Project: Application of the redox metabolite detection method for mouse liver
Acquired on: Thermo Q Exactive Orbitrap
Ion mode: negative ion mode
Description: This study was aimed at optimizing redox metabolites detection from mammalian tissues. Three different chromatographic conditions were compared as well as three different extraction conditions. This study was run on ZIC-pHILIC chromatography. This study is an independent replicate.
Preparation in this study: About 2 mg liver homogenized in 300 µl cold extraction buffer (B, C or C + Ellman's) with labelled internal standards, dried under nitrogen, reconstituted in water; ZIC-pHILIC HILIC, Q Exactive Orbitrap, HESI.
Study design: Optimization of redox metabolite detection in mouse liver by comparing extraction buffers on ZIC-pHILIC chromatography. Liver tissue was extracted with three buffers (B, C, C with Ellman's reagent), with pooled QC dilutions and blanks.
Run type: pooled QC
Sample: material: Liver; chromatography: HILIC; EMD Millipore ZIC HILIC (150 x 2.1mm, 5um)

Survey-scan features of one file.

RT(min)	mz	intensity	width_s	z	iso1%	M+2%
3.16	140.978	5.3e4	60	-	-	-
3.16	125.900	4.9e4	16	-	-	-
3.16	199.098	4.0e4	52	-	-	-
3.16	111.020	3.3e4	32	-	-	-
3.18	381.970	5.4e4	16	-	-	-
3.18	117.056	3.9e5	12	1	8	-
3.18	161.989	2.1e5	72	-	-	-
3.18	150.002	1.4e5	76	-	-	-
3.18	394.966	6.8e4	4	-	-	-
3.18	298.943	6.5e4	3	-	-	-
3.18	120.009	5.4e4	52	-	-	-
3.18	117.929	4.8e4	18	-	-	-
3.18	149.994	4.4e4	16	-	-	-
3.18	186.114	3.7e4	15	-	-	-
3.18	258.921	3.3e4	26	-	-	-
3.21	116.929	3.1e5	31	-	-	-
3.21	215.020	1.9e5	13	-	-	-
3.21	194.011	1.7e5	75	-	-	-
3.21	274.984	1.4e5	15	-	-	-
3.21	122.003	1.1e5	69	-	-	-
3.21	412.955	9.5e4	13	-	-	-
3.21	468.953	7.6e4	32	-	-	-
3.21	460.905	7.4e4	27	-	-	-
3.21	152.983	7.2e4	13	-	-	-
3.21	188.939	7.1e4	33	-	-	-
3.21	165.997	6.2e4	69	-	-	-
3.21	307.960	6.0e4	23	-	-	-
3.21	198.954	4.8e4	55	-	-	-
3.21	259.046	4.2e4	12	-	-	-
3.21	367.359	4.1e4	22	-	-	-
3.21	232.925	3.8e4	9	-	-	-
3.21	396.086	3.8e4	16	-	-	-
3.21	167.989	3.6e4	15	-	-	-
3.21	94.993	3.0e4	18	-	-	-
3.23	269.080	7.5e4	22	-	-	-
3.23	176.039	5.8e4	15	-	-	-
3.23	146.028	5.1e4	13	-	-	-
3.23	367.971	5.1e4	13	-	-	-
3.23	201.124	4.8e4	18	-	-	-
3.23	158.010	4.2e4	10	-	-	-
3.23	321.965	3.7e4	12	-	-	-
3.23	93.019	3.6e4	12	-	-	-
3.23	111.045	3.5e4	27	-	-	-
3.23	260.150	3.1e4	12	-	-	-
3.26	416.093	2.5e5	19	1	20	-
3.26	411.964	1.8e5	14	1	12	-
3.26	111.009	1.2e5	31	-	-	-
3.26	404.193	9.7e4	18	-	-	-
3.26	208.046	7.0e4	19	-	-	-
3.26	90.971	4.9e4	43	-	-	-
3.28	319.970	2.9e5	15	1	14	-
3.28	213.012	5.4e4	16	-	-	-
3.28	327.073	4.2e4	15	-	-	-
3.28	137.967	4.2e4	61	-	-	-
3.28	150.986	4.0e4	16	-	-	-
3.28	74.025	3.1e4	12	-	-	-
3.30	448.966	6.9e4	19	-	-	-
3.30	396.999	6.2e4	25	-	-	-
3.31	415.100	1.6e5	22	-	-	-
3.31	322.907	1.5e5	18	1	15	-
3.31	99.009	1.3e5	25	-	-	-
3.31	167.994	7.9e4	15	-	-	-
3.31	122.968	7.9e4	54	-	-	-
3.31	148.023	3.8e4	46	-	-	-
3.31	191.020	3.6e4	19	-	-	-
3.31	188.002	3.3e4	9	-	-	-
3.31	149.009	3.2e4	12	-	-	-
3.31	152.971	2.8e4	8	-	-	-
3.33	447.975	1.6e5	45	-	-	-
3.33	124.991	1.1e5	13	-	-	-
3.33	488.912	5.9e4	13	-	-	-
3.33	131.035	5.3e4	54	-	-	-
3.33	92.025	3.9e4	57	-	-	-
3.33	93.019	3.5e4	8	-	-	-
3.33	554.884	3.1e4	10	-	-	-
3.33	375.940	3.0e4	12	-	-	-
3.36	170.010	8.2e4	15	-	-	-
3.36	99.045	3.4e4	33	-	-	-
3.36	96.999	3.4e4	46	-	-	-
3.38	448.919	2.0e5	13	1	22	15
3.38	129.019	1.8e5	36	-	-	-
3.38	123.009	1.7e5	13	-	-	-
3.38	223.134	3.0e4	6	-	-	-
3.38	91.040	2.8e4	15	-	-	-
3.41	426.968	1.6e5	12	-	-	-
3.41	248.079	1.6e5	14	-	-	-
3.41	526.863	1.4e5	9	1	26	12
3.41	426.961	1.3e5	6	-	-	-
3.41	170.958	1.1e5	15	-	-	-
3.41	151.051	7.0e4	15	-	-	-
3.41	404.929	5.8e4	9	-	-	-
3.41	430.940	5.2e4	8	-	-	-
3.41	153.988	3.7e4	8	-	-	-
3.43	156.959	2.3e5	18	-	-	-
3.43	289.954	2.1e5	19	-	-	-
3.43	155.967	1.7e5	15	-	-	-
3.43	156.966	9.1e4	12	-	-	-
3.43	92.014	5.5e4	12	-	-	-
3.43	132.930	3.4e4	8	-	-	-
3.43	321.211	3.2e4	6	-	-	-
